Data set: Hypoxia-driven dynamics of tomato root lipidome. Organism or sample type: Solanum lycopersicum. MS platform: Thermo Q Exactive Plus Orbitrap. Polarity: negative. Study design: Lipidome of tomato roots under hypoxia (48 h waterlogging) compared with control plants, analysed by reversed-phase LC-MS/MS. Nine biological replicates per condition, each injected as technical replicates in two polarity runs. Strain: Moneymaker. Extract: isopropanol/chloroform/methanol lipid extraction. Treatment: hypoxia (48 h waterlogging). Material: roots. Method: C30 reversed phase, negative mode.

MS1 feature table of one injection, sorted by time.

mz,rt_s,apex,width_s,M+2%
130.9277,298,3.6e5,13,-
115.9592,299,1.5e5,7,-
197.8559,299,1.3e5,48,-
113.0231,299,1.3e5,22,-
144.9781,299,1.1e5,14,-
210.9159,299,1.0e5,54,-
415.8815,299,8.7e4,49,-
119.9307,299,8.0e4,48,-
144.8652,299,8.0e4,44,-
214.9088,299,5.9e4,57,-
100.9245,300,5.1e5,13,-
304.8986,300,2.6e5,49,-
244.8486,300,1.5e5,49,-
115.8782,300,1.4e5,18,-
398.1403,300,1.3e5,13,-
293.8699,300,1.0e5,54,-
353.1428,300,9.1e4,10,-
371.8859,300,7.4e4,45,-
131.9144,302,3.8e5,312,-
257.9086,302,2.5e5,48,-
158.9817,302,6.0e4,7,-
417.8759,304,5.1e5,48,-
144.9164,304,1.0e5,33,-
144.9799,304,9.0e4,12,-
116.9233,304,8.2e4,38,-
285.2437,307,2.9e5,28,-
480.3097,308,3.4e5,14,-
144.9284,311,1.1e5,15,-
116.9689,311,6.9e4,12,-
132.9272,311,5.9e4,109,-
100.9245,312,4.7e5,23,-
130.9277,312,3.8e5,15,-
386.1404,312,2.1e5,10,-
115.8787,312,1.7e5,31,-
116.9237,312,1.0e5,28,-
144.8659,312,1.0e5,39,-
116.8857,312,8.4e4,48,-
226.9781,315,2.3e5,42,-
112.9881,317,1.0e5,60,-
158.9806,319,2.1e5,28,-
150.9800,319,5.9e4,71,-
606.3780,319,5.4e4,20,-
437.2059,319,5.4e4,19,-
159.0387,320,2.5e5,22,-
115.9136,320,8.6e4,31,-
536.1389,320,7.9e4,19,-
516.9183,320,6.0e4,22,-
158.9672,322,2.3e5,14,-
779.4073,322,2.2e5,11,-
165.9781,322,1.4e5,20,-
134.9265,322,1.2e5,365,-
112.9801,322,1.0e5,20,-
193.9308,322,8.7e4,80,-
893.3845,322,7.9e4,8,-
193.0373,322,6.7e4,47,-
294.9505,322,6.3e4,25,-
184.8890,322,6.3e4,22,-
494.9760,322,6.1e4,21,-
159.9817,322,5.8e4,19,-
260.9163,322,5.4e4,44,-
130.9277,323,4.4e5,11,-
196.9212,323,1.9e5,377,-
115.9150,323,1.7e5,46,-
496.9732,323,1.5e5,21,-
643.1790,323,7.8e4,21,-
518.9153,323,5.5e4,21,-
500.9670,323,5.2e4,29,-
482.9574,325,7.6e4,18,-
265.1444,326,1.7e5,16,-
498.9701,326,1.3e5,22,-
112.9804,326,1.2e5,44,-
484.9545,326,7.3e4,26,-
532.9311,326,5.4e4,24,-
341.1426,328,2.2e5,13,-
198.8638,328,2.0e5,229,-
202.8567,328,1.3e5,24,-
216.8792,328,1.1e5,19,-
588.1702,328,6.2e4,6,-
483.1959,328,5.3e4,22,-
158.9634,328,5.2e4,6,-
349.2420,330,2.7e5,8,-
260.8990,330,2.5e5,24,-
375.2753,330,1.6e5,11,-
194.0352,330,1.3e5,385,-
428.1873,330,9.2e4,13,-
221.8784,330,9.0e4,11,-
100.9447,330,5.8e4,24,-
132.9169,330,5.7e4,72,-
100.9286,330,5.2e4,34,-
130.9277,331,5.3e5,13,-
136.8904,331,4.8e5,25,-
201.8584,331,4.6e5,77,-
134.9206,331,2.7e5,218,-
159.0404,331,2.5e5,17,-
158.9109,331,2.2e5,22,-
429.1948,331,1.8e5,10,-
220.8771,331,1.5e5,21,-
415.2242,331,1.2e5,24,-
408.3350,331,1.1e5,25,-
116.9315,331,1.0e5,53,-
217.8535,331,1.0e5,379,-
116.8867,331,8.2e4,102,-
137.8907,331,5.9e4,22,-
382.1624,331,5.6e4,17,-
256.9064,333,4.0e5,244,-
377.1639,333,3.8e5,17,-
102.9305,333,2.5e5,55,-
135.8936,333,2.1e5,24,-
665.3579,333,2.0e5,10,-
383.2594,333,1.7e5,22,-
128.9273,333,1.7e5,75,-
144.9586,333,1.5e5,22,-
219.8782,333,1.3e5,19,-
112.9884,333,1.2e5,30,-
261.9141,333,1.2e5,28,-
112.9448,333,1.1e5,44,-
197.9506,333,8.1e4,16,-
218.8775,333,8.1e4,19,-
132.9275,333,7.6e4,16,-
457.1133,333,6.2e4,13,-
512.9856,333,6.2e4,10,-
658.3909,334,3.4e5,8,-
158.9676,334,2.8e5,24,-
158.9086,334,2.6e5,14,-
395.1531,334,2.4e5,19,-
158.9690,334,2.4e5,10,-
148.9380,334,1.6e5,167,-
422.1617,334,1.6e5,22,-
427.1632,334,1.0e5,19,-
414.1274,334,1.0e5,21,-
559.4732,334,9.4e4,11,-
462.2547,334,9.2e4,8,-
115.9249,334,8.5e4,102,-
280.8984,334,8.1e4,22,-
224.8800,334,7.2e4,21,-
530.9342,334,6.5e4,22,-
577.0911,334,6.5e4,22,-
150.8884,334,5.7e4,31,-
100.9287,334,5.6e4,27,-
248.9604,336,1.5e5,22,-
408.1610,336,8.9e4,25,-
260.9054,336,7.4e4,19,-
492.1435,336,6.0e4,11,-
113.0231,338,2.0e5,40,-
112.9805,338,1.1e5,27,-
144.9799,338,8.5e4,55,-
313.2387,339,1.7e5,32,-
144.9160,339,1.0e5,8,-
591.2614,339,1.0e5,22,-
386.1405,342,1.7e5,8,-
115.9272,342,5.8e4,29,-
101.9227,344,1.6e5,64,-
117.9238,346,2.1e5,47,-
144.8664,346,1.0e5,74,-
127.0389,346,9.2e4,161,-
130.9278,347,4.4e5,116,-
341.2700,347,7.8e4,11,-
115.9151,349,1.7e5,42,-
144.9165,349,1.3e5,14,-
116.9687,349,9.1e4,21,-
144.9782,350,1.0e5,28,-
116.9237,350,9.0e4,21,-
101.9400,353,2.1e5,61,-
144.9165,353,1.1e5,29,-
187.9259,353,7.5e4,52,-
115.8796,355,1.4e5,17,-
112.9884,355,7.8e4,35,-
304.8986,357,2.5e5,58,-
299.2593,357,1.6e5,11,-
146.9302,357,1.1e5,59,-
244.8486,361,1.3e5,55,-
228.8535,361,8.6e4,75,-
287.9037,361,7.4e4,53,-
371.8859,361,6.7e4,40,-
197.8559,363,1.4e5,55,-
144.9169,364,1.1e5,33,-
200.8511,365,2.9e5,56,-
115.9158,365,1.3e5,10,-
116.9237,365,1.1e5,13,-
343.2491,365,8.8e4,10,-
112.9799,365,6.3e4,9,-
173.9254,367,2.5e5,58,-
418.8764,367,2.1e5,58,-
665.3583,367,1.4e5,7,-
301.9041,367,1.1e5,56,-
144.9284,367,9.8e4,34,-
144.8649,367,8.7e4,42,-
100.9245,368,4.4e5,6,-
490.7863,368,7.7e4,32,-
393.1742,368,6.7e4,18,-
115.9593,370,1.6e5,32,-
163.9210,370,6.9e4,59,-
119.9307,371,6.0e4,43,-
552.3313,373,8.2e4,15,-
116.9231,375,8.2e4,29,-
216.8534,376,3.5e5,484,-
144.9281,376,9.4e4,22,-
299.7765,376,8.2e4,47,-
116.9315,377,9.0e4,35,-
112.9878,377,8.8e4,49,-
